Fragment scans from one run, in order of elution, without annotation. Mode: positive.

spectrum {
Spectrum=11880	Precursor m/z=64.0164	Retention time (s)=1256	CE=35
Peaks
[50.0917,678] | [50.9251,993] | [50.9749,857] | [52.7281,818] | [54.6285,697]
[56.6549,779] | [56.6604,839] | [58.7495,999] | [60.9820,973] | [60.9878,986]
}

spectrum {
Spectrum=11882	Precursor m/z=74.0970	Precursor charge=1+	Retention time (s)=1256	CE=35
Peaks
[54.5497,18] | [56.0502,28] | [56.4882,16] | [56.5548,20] | [58.6626,17]
[60.8003,17] | [60.8904,22] | [60.9285,16] | [65.8139,18] | [74.0971,999]
}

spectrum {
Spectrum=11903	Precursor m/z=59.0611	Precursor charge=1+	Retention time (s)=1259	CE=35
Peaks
[58.0659,9] | [59.0611,999]
}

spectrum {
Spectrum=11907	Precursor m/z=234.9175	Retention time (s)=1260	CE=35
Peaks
[112.0736,42] | [128.9536,999] | [144.9929,230]
}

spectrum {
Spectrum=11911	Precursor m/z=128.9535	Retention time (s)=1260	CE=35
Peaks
[50.9927,106] | [61.0308,123] | [61.0342,124] | [61.0530,118] | [65.9098,124]
[66.0473,109] | [128.9535,999]
}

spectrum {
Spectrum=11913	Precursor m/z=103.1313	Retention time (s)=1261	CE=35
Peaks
[62.9796,928] | [65.0248,926] | [65.0338,902] | [79.9578,999]
}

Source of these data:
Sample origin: Bacteroides fragilis
Mass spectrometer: Thermo Q-Exactive HF
Method: HILIC-HRMS
Time: 24 h
Treatment: 13C-labelled inulin tracer
Strain: ATCC 25285
Material: microbial cells
This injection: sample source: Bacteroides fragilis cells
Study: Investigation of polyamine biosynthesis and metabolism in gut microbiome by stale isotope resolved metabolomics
